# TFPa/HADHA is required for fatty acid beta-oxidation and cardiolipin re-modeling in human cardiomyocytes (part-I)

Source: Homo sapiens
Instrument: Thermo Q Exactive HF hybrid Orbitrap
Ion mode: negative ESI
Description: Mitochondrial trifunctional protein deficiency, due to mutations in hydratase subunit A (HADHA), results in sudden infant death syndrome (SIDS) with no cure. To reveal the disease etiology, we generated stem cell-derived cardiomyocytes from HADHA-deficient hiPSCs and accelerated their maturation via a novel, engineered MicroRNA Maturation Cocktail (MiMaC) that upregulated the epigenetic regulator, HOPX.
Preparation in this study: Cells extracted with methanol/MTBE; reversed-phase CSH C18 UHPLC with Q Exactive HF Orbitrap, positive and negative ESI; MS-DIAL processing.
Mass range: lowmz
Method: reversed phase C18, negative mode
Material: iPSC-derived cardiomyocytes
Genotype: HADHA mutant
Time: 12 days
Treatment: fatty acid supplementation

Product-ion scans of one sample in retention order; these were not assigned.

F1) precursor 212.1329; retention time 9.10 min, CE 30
92.049 : 0.296
134.027 : 0.060
136.043 : 0.200
141.000 : 0.288
146.096 : 0.463
148.112 : 1.000
156.011 : 0.220

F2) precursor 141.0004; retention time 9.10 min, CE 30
72.622 : 1.000
77.187 : 0.946
91.615 : 0.975
103.646 : 0.926
106.965 : 0.918

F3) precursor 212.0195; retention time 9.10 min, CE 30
92.049 : 0.287
134.027 : 0.055
136.043 : 0.217
141.001 : 0.326
146.096 : 0.491
148.112 : 1.000
156.011 : 0.224

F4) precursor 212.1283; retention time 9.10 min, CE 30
92.049 : 0.269
136.043 : 0.213
141.001 : 0.296
146.097 : 0.384
148.112 : 1.000
156.012 : 0.211

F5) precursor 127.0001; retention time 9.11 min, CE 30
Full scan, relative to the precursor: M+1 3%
71.572 : 1.000
118.662 : 0.843

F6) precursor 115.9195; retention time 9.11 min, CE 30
89.013 : 0.167
99.925 : 0.242
115.919 : 1.000

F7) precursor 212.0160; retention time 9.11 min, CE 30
92.049 : 0.300
134.027 : 0.058
136.043 : 0.224
141.001 : 0.298
146.097 : 0.421
148.112 : 1.000
156.011 : 0.208

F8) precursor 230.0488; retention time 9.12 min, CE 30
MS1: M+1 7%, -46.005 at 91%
176.092 : 0.806
184.042 : 1.000
213.109 : 0.689

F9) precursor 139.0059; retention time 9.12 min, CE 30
96.959 : 1.000
123.581 : 0.050
139.006 : 0.358

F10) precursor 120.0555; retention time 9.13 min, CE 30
89.106 : 0.070
113.257 : 0.067
120.056 : 1.000

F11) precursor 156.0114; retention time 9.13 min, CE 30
92.049 : 0.375
129.045 : 0.016
156.011 : 1.000

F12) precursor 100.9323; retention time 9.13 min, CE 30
99.925 : 0.575
100.932 : 1.000

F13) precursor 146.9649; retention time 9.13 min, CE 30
88.082 : 1.000
95.303 : 0.941

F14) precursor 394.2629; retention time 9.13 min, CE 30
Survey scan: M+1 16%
214.760 : 1.000
306.811 : 0.910
356.998 : 0.865
373.755 : 0.900

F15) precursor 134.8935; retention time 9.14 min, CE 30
92.985 : 0.015
99.925 : 0.016
134.894 : 1.000

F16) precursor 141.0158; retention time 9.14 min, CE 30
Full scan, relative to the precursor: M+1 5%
73.482 : 0.953
101.906 : 1.000

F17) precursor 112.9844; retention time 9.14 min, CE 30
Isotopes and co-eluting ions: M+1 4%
73.967 : 1.000
102.122 : 0.984

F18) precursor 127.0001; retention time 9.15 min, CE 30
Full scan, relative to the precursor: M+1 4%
75.638 : 1.000
83.997 : 0.896
101.725 : 0.959
109.361 : 0.969

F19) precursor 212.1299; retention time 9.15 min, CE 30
92.049 : 0.286
134.027 : 0.068
136.043 : 0.215
141.000 : 0.322
146.096 : 0.436
148.112 : 1.000
156.012 : 0.217

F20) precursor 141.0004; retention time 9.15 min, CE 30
115.294 : 0.808
123.849 : 0.900
137.735 : 1.000

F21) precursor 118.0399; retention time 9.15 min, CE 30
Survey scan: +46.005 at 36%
91.029 : 0.235
100.925 : 0.423
118.040 : 1.000

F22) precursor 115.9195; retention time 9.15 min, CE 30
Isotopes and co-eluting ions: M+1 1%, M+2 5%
89.013 : 0.224
95.037 : 0.052
99.925 : 0.243
115.920 : 1.000

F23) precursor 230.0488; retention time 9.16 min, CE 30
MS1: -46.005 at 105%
134.105 : 0.594
206.110 : 0.584
218.778 : 0.909
218.799 : 1.000

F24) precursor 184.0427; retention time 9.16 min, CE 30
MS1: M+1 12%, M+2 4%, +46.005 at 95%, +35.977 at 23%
76.969 : 0.061
94.979 : 0.032
116.928 : 0.008
148.022 : 0.007
166.032 : 0.151
182.027 : 0.026
184.043 : 1.000

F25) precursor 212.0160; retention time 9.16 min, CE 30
92.049 : 0.306
134.027 : 0.065
136.043 : 0.241
141.001 : 0.319
146.097 : 0.495
148.112 : 1.000
156.012 : 0.202

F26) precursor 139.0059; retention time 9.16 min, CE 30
96.959 : 1.000
100.907 : 0.055
115.857 : 0.048
139.006 : 0.273

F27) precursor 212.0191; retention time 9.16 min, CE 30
92.049 : 0.280
136.043 : 0.204
141.000 : 0.268
146.097 : 0.435
148.112 : 1.000
156.012 : 0.184

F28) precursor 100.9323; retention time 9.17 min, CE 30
99.925 : 0.577
100.912 : 0.006
100.932 : 1.000

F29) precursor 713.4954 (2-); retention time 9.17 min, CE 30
152.995 : 0.152
253.217 : 0.161
255.233 : 0.223
279.232 : 0.166
281.249 : 1.000
282.252 : 0.070
417.242 : 0.062

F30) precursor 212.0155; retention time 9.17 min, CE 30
92.049 : 0.288
136.043 : 0.210
141.000 : 0.269
146.096 : 0.455
148.112 : 1.000
156.012 : 0.210

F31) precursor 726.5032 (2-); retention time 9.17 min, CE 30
152.995 : 0.116
279.233 : 0.264
281.249 : 1.000
282.252 : 0.087
415.226 : 0.058
417.242 : 0.094
594.383 : 0.072

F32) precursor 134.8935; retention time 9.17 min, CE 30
99.925 : 0.025
134.894 : 1.000

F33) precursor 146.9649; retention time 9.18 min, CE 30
125.158 : 0.963
136.196 : 1.000

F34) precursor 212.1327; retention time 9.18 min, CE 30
92.049 : 0.278
134.027 : 0.051
136.043 : 0.187
141.000 : 0.283
146.096 : 0.425
148.112 : 1.000
156.011 : 0.179

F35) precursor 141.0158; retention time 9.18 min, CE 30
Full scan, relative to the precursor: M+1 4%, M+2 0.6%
78.884 : 0.797
80.953 : 0.974
84.094 : 0.845
87.933 : 0.786
88.871 : 0.938
89.080 : 0.836
99.933 : 0.829
101.031 : 0.727
104.919 : 0.781
112.033 : 0.763
120.071 : 0.817
120.842 : 0.828
127.991 : 0.858
141.020 : 1.000

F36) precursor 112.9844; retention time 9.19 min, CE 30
84.598 : 0.957
95.837 : 1.000
102.804 : 0.977

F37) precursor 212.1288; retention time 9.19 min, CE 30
92.049 : 0.283
136.043 : 0.221
141.000 : 0.288
146.097 : 0.440
148.112 : 1.000
156.011 : 0.203
212.132 : 0.054

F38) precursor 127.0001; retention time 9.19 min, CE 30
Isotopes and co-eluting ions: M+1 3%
104.113 : 0.955
115.023 : 1.000
124.946 : 0.999

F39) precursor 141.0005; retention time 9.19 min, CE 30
81.818 : 0.872
91.282 : 0.770
101.598 : 1.000

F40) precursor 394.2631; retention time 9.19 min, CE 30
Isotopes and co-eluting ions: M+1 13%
72.263 : 0.447
182.732 : 0.524
218.736 : 0.564
220.756 : 1.000

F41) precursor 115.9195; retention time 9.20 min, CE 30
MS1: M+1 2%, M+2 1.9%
86.023 : 0.044
89.013 : 0.186
99.925 : 0.196
115.920 : 1.000

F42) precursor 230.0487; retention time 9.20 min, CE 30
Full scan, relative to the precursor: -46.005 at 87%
108.108 : 0.259
110.962 : 0.281
184.043 : 0.364
218.786 : 1.000

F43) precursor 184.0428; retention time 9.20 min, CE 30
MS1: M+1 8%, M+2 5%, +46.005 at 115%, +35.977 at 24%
74.077 : 0.006
75.961 : 0.009
76.969 : 0.056
94.979 : 0.036
116.927 : 0.009
157.051 : 0.014
166.032 : 0.131
182.026 : 0.031
184.043 : 1.000

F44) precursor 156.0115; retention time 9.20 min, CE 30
79.980 : 0.018
92.049 : 0.426
115.919 : 0.018
129.045 : 0.020
156.012 : 1.000

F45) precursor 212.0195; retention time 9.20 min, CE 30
92.049 : 0.294
134.027 : 0.061
136.043 : 0.250
141.000 : 0.324
146.097 : 0.480
148.112 : 1.000
156.012 : 0.241

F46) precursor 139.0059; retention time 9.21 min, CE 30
82.453 : 0.043
96.959 : 1.000
139.006 : 0.361

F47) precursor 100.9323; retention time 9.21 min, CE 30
99.925 : 0.552
100.912 : 0.007
100.932 : 1.000

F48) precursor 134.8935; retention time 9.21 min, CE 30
99.925 : 0.011
134.894 : 1.000

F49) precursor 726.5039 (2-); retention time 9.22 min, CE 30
152.995 : 0.123
279.233 : 0.266
281.249 : 1.000
282.252 : 0.076
415.225 : 0.050
417.242 : 0.107
594.380 : 0.047

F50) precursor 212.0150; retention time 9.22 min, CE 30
92.049 : 0.275
136.043 : 0.219
141.000 : 0.331
146.096 : 0.480
148.112 : 1.000
156.011 : 0.198
212.013 : 0.067

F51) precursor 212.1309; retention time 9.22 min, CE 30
92.049 : 0.326
134.027 : 0.059
136.043 : 0.208
141.001 : 0.282
146.096 : 0.440
148.112 : 1.000
156.012 : 0.211

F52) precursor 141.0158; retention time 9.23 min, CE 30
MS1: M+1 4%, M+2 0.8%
71.627 : 1.000
84.976 : 0.918
88.333 : 0.963
97.139 : 0.948

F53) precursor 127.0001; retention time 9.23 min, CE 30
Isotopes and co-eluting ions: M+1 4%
75.251 : 1.000

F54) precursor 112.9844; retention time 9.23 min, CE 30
73.070 : 0.793
81.884 : 0.843
84.118 : 0.788
86.043 : 0.822
88.951 : 1.000
93.030 : 0.802
93.873 : 0.877
100.948 : 0.850
101.107 : 0.757
106.885 : 0.773

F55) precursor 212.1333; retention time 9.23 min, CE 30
92.049 : 0.320
136.043 : 0.224
141.000 : 0.333
146.096 : 0.495
148.112 : 1.000
156.011 : 0.211

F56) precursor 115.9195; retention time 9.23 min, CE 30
89.013 : 0.180
89.019 : 0.038
99.925 : 0.179
115.920 : 1.000

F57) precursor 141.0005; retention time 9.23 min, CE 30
82.977 : 1.000
122.003 : 0.919

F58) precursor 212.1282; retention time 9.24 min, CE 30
92.049 : 0.284
134.027 : 0.065
136.043 : 0.228
141.001 : 0.339
146.096 : 0.465
148.112 : 1.000
156.011 : 0.215

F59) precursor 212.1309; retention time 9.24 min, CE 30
92.049 : 0.271
136.043 : 0.210
141.000 : 0.268
146.097 : 0.462
148.112 : 1.000
156.012 : 0.202

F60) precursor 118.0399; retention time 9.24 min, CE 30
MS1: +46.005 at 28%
75.009 : 0.113
91.029 : 0.226
100.924 : 0.496
118.038 : 1.000
